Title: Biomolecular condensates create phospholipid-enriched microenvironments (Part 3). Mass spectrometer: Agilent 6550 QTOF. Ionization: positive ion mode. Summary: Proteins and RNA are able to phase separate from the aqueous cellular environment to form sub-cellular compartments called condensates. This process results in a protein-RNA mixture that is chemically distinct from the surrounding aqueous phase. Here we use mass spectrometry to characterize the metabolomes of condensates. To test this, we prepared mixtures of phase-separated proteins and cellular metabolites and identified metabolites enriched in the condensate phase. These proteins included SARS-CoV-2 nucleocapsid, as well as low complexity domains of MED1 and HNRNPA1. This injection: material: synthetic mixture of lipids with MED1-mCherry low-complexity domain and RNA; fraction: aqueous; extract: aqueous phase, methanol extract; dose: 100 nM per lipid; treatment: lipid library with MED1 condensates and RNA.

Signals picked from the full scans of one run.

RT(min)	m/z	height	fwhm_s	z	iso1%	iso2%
14.19	450.308	4.7e4	22	-	-	-
14.20	112.087	5.2e4	22	-	-	-
14.20	481.302	1.4e4	18	-	-	-
14.22	83.060	1.5e4	15	-	-	-
14.24	58.064	2.1e4	20	-	-	-
14.24	425.276	1.1e4	14	-	-	-
14.27	235.171	1.7e4	210	-	-	-
14.30	60.044	1.1e4	18	-	-	-
14.32	209.190	1.1e4	20	-	-	-
14.37	263.236	1.2e4	26	-	-	-
14.44	161.096	1.2e4	27	-	-	-
14.70	147.113	2.2e4	12	-	-	-
14.98	306.130	3.0e4	127	-	-	-
15.08	261.108	1.9e4	98	-	-	-
15.36	309.206	1.9e4	17	-	-	-
15.48	310.122	3.4e4	119	-	-	-
15.56	279.160	1.7e4	16	-	-	-
15.73	238.116	2.6e4	268	-	-	-
15.73	131.081	2.4e4	24	-	-	-
15.81	119.082	2.7e4	11	-	-	-
16.32	291.266	8.7e3	25	-	-	-
16.37	420.332	8.9e3	202	-	-	-
16.44	629.153	3.2e4	53	1	30	-
16.49	185.164	1.3e4	42	-	-	-
16.50	177.088	7.2e3	49	-	-	-
16.50	393.057	7.2e3	9	-	-	-
16.52	269.247	6.1e3	4	-	-	-
16.59	407.073	1.1e4	47	-	-	-
16.62	327.209	9.2e3	97	-	-	-
16.62	265.253	6.9e3	8	-	-	-
16.77	328.112	1.8e4	61	-	-	-
16.77	332.103	1.2e4	47	-	-	-
16.80	651.134	2.4e4	98	1	29	-
16.83	291.263	7.6e3	10	-	-	-
16.85	187.071	6.4e3	7	-	-	-
16.87	173.090	5.9e3	73	-	-	-
16.88	379.183	1.2e4	38	-	-	-
16.92	411.286	6.9e3	116	-	-	-
16.93	412.281	1.5e4	59	-	-	-
16.98	413.277	5.8e3	28	-	-	-
17.00	673.116	2.0e4	144	-	-	-
17.03	309.041	1.3e4	86	-	-	-
17.03	269.174	6.1e3	36	-	-	-
17.05	368.255	3.9e4	198	-	-	-
17.05	185.159	5.3e3	37	-	-	-
17.05	399.071	4.7e3	20	-	-	-
17.05	1009.170	4.4e3	37	-	-	-
17.05	289.245	4.0e3	23	-	-	-
17.07	279.202	1.4e4	250	-	-	-
17.07	335.178	8.3e3	15	-	-	-
17.07	385.303	4.1e3	18	-	-	-
17.08	259.197	4.1e3	18	-	-	-
17.10	236.170	4.0e3	25	-	-	-
17.10	308.279	3.1e3	52	-	-	-
17.10	415.243	2.9e3	40	-	-	-
17.11	309.171	6.2e3	18	-	-	-
17.11	299.225	5.7e3	16	-	-	-
17.11	665.150	5.4e3	98	-	-	-
17.11	296.209	5.3e3	18	-	-	-
17.11	287.233	3.7e3	14	-	-	-
17.11	261.221	3.0e3	18	-	-	-
17.13	473.265	9.6e3	145	-	-	-
17.13	341.275	4.7e3	17	-	-	-
17.13	331.044	3.7e3	10	-	-	-
17.13	327.289	3.7e3	24	-	-	-
17.13	129.065	2.9e3	32	-	-	-
17.15	217.104	3.6e3	22	-	-	-
17.16	302.151	4.9e3	13	-	-	-
17.16	232.155	3.6e3	78	-	-	-
17.16	323.219	3.4e3	6	-	-	-
17.16	340.082	2.9e3	53	-	-	-
17.16	292.192	2.9e3	9	-	-	-
17.16	363.321	2.7e3	80	-	-	-
17.18	249.144	3.6e3	15	-	-	-
17.18	345.201	3.4e3	83	-	-	-
17.20	355.297	4.2e3	10	-	-	-
17.20	399.318	3.7e3	12	-	-	-
17.21	696.101	4.3e3	88	-	-	-
17.21	292.276	2.9e3	18	-	-	-
17.21	309.279	2.5e3	29	-	-	-
17.21	323.257	2.5e3	7	-	-	-
17.21	298.242	2.5e3	15	-	-	-
17.21	427.352	2.4e3	7	-	-	-
17.21	207.174	2.3e3	18	-	-	-
17.23	674.119	6.0e3	99	-	-	-
17.23	354.239	3.7e3	41	-	-	-
17.23	411.359	2.8e3	30	-	-	-
17.23	263.128	2.3e3	7	-	-	-
17.25	331.220	3.0e3	8	-	-	-
17.25	349.273	2.9e3	18	-	-	-
17.26	271.197	2.8e3	16	-	-	-
17.26	401.211	2.8e3	7	-	-	-
17.26	308.189	2.2e3	15	-	-	-
17.26	342.015	2.2e3	6	-	-	-
17.26	171.103	2.1e3	10	-	-	-
17.26	296.107	2.0e3	4	-	-	-
17.28	313.196	5.4e3	17	-	-	-
17.28	204.121	3.4e3	33	-	-	-
17.28	428.284	2.9e3	23	-	-	-
17.28	1031.153	2.9e3	24	-	-	-
17.28	355.224	2.9e3	10	-	-	-
17.28	373.267	2.8e3	10	-	-	-
17.28	143.118	2.5e3	11	-	-	-
17.28	401.301	2.5e3	23	-	-	-
17.28	354.283	2.2e3	22	-	-	-
17.28	243.167	2.2e3	7	-	-	-
17.28	270.174	2.0e3	7	-	-	-
17.30	171.139	4.1e3	19	-	-	-
17.30	280.205	3.5e3	29	-	-	-
17.30	415.320	2.4e3	6	-	-	-
17.31	281.137	4.7e3	24	-	-	-
17.31	399.324	3.7e3	7	-	-	-
17.33	296.208	5.5e3	25	-	-	-
17.33	228.232	3.5e3	83	-	-	-
17.33	345.237	3.0e3	76	-	-	-
17.33	275.128	2.5e3	14	-	-	-
17.33	210.156	2.1e3	27	-	-	-
17.33	285.132	2.1e3	13	-	-	-
17.33	211.169	2.0e3	12	-	-	-
17.33	199.095	1.8e3	10	-	-	-
17.35	233.190	2.6e3	29	-	-	-
17.35	295.261	2.5e3	7	-	-	-
17.35	245.079	2.4e3	9	-	-	-
17.35	208.133	2.3e3	14	-	-	-
17.36	747.479	6.1e3	98	-	-	-
17.36	386.260	2.9e3	37	-	-	-
17.36	385.341	2.8e3	30	-	-	-
17.36	357.310	2.8e3	16	-	-	-
17.36	328.287	2.4e3	14	-	-	-
17.38	273.217	3.6e3	17	-	-	-
17.38	273.177	3.6e3	24	-	-	-
17.38	292.191	2.7e3	14	-	-	-
17.38	239.089	2.6e3	17	-	-	-
17.38	344.221	2.6e3	10	-	-	-
17.38	218.138	2.3e3	6	-	-	-
17.40	287.197	3.9e3	56	-	-	-
17.40	359.245	3.1e3	20	-	-	-
17.40	462.362	3.0e3	47	-	-	-
17.40	275.236	2.6e3	20	-	-	-
17.40	175.111	2.2e3	11	-	-	-
17.40	220.934	2.1e3	9	-	-	-
17.40	268.162	2.0e3	23	-	-	-
17.41	251.162	3.9e3	31	-	-	-
17.41	267.230	3.0e3	23	-	-	-
17.41	341.306	2.6e3	22	-	-	-
17.41	363.287	2.3e3	12	-	-	-
17.43	399.319	3.3e3	68	-	-	-
17.43	373.234	2.4e3	9	-	-	-
17.43	155.107	2.4e3	40	-	-	-
17.43	308.300	2.4e3	23	-	-	-
17.43	270.143	2.3e3	7	-	-	-
17.43	356.318	2.1e3	5	-	-	-
17.45	285.241	4.4e3	38	-	-	-
17.45	257.115	3.1e3	21	-	-	-
17.45	344.224	2.7e3	18	-	-	-
17.45	355.324	2.6e3	16	-	-	-
17.45	705.049	2.6e3	19	-	-	-
17.45	215.163	2.5e3	8	-	-	-
17.45	137.096	1.8e3	9	-	-	-
17.46	347.013	2.0e4	47	1	23	-
17.46	660.082	4.6e3	40	-	-	-
17.46	331.221	3.2e3	12	-	-	-
17.46	275.257	3.2e3	47	-	-	-
17.46	1040.100	1.9e3	9	-	-	-
17.48	344.014	1.1e4	42	-	-	-
17.48	201.112	2.8e3	30	-	-	-
17.48	365.258	2.2e3	8	-	-	-
17.48	250.185	2.1e3	18	-	-	-
17.50	748.010	6.1e3	48	-	-	-
17.50	289.105	3.5e3	31	-	-	-
17.50	638.100	3.3e3	34	-	-	-
17.50	328.253	2.8e3	20	-	-	-
17.50	372.319	2.1e3	19	-	-	-
17.50	353.304	2.0e3	8	-	-	-
17.50	252.161	2.0e3	15	-	-	-
17.50	236.135	1.8e3	7	-	-	-
17.51	120.987	7.1e3	68	-	-	-
17.51	682.064	4.9e3	42	-	-	-
17.51	223.127	4.3e3	40	-	-	-
17.51	253.107	3.0e3	46	-	-	-
17.51	451.317	2.4e3	41	-	-	-
17.51	143.081	2.3e3	21	-	-	-
17.51	285.107	2.1e3	8	-	-	-
17.53	704.046	7.1e3	48	-	-	-
17.53	287.231	3.7e3	13	-	-	-
17.53	324.002	3.6e3	40	-	-	-
17.53	197.118	2.3e3	13	-	-	-
17.55	365.996	6.0e3	35	-	-	-
17.55	283.263	5.6e3	51	-	-	-
17.55	235.204	3.1e3	16	-	-	-
17.55	529.925	2.4e3	24	-	-	-
17.55	207.137	2.4e3	23	-	-	-
17.55	443.340	2.2e3	12	-	-	-
17.55	658.964	2.0e3	4	-	-	-
17.56	389.973	4.1e4	43	1	16	-
17.56	226.189	3.2e3	7	-	-	-
17.56	387.283	2.4e3	22	-	-	-
17.58	726.028	7.9e3	48	-	-	-
17.58	769.992	3.5e3	43	-	-	-
17.58	355.223	3.3e3	16	-	-	-
